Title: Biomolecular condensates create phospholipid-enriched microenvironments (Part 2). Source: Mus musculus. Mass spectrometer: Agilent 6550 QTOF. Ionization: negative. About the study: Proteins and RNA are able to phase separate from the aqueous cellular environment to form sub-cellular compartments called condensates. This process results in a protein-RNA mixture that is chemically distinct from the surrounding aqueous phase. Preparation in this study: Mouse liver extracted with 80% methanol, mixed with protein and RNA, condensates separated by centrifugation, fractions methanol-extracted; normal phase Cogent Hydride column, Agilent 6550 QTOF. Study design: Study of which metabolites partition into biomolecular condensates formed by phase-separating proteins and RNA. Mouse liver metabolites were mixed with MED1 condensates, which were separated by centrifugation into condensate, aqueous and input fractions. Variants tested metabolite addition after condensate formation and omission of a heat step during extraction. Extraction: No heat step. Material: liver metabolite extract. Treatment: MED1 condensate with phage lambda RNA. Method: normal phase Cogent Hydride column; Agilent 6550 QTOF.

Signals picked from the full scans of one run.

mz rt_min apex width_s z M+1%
271.941 22.97 5.9e4 196 - -
543.851 22.97 5.5e4 134 - -
186.974 22.99 2.5e5 351 - -
588.854 22.99 1.6e5 134 1 47
486.878 22.99 9.4e4 133 1 30
692.828 22.99 7.2e4 124 1 55
292.946 23.00 8.6e4 143 1 17
587.857 23.02 1.4e5 134 - -
498.896 23.02 1.1e5 133 1 40
497.899 23.02 7.4e4 137 - -
454.889 23.02 7.1e4 142 1 39
301.932 23.02 6.1e4 185 - -
233.925 23.05 7.8e4 147 - -
246.941 23.07 2.2e5 154 - -
273.937 23.07 5.2e4 191 - -
169.018 23.37 7.7e4 618 - -
340.001 23.65 5.1e4 175 - -
302.929 23.67 1.2e5 190 - -
198.955 23.77 4.6e4 366 - -
424.913 23.90 4.8e4 164 - -
316.945 23.93 9.7e4 178 - -
212.971 23.96 5.2e4 317 - -
315.948 23.96 4.6e4 186 - -
290.100 24.03 6.4e5 118 - -
305.100 24.06 3.0e6 109 1 12
292.088 24.99 1.9e6 106 - -
293.089 25.07 3.4e5 109 - -
138.988 25.19 7.8e4 461 - -
153.004 25.50 8.4e4 233 - -
61.988 25.72 5.5e4 82 - -
164.985 26.07 4.6e4 71 - -
179.000 26.11 4.7e4 63 - -
313.065 26.13 6.6e4 48 1 13
262.039 26.23 3.6e5 8 - -
263.035 26.23 2.4e5 8 1 9
261.042 26.23 2.4e5 8 - -
141.017 26.23 2.3e5 56 - -
306.046 26.23 8.6e4 7 - -
260.046 26.23 7.3e4 8 - -
305.050 26.23 7.3e4 7 - -
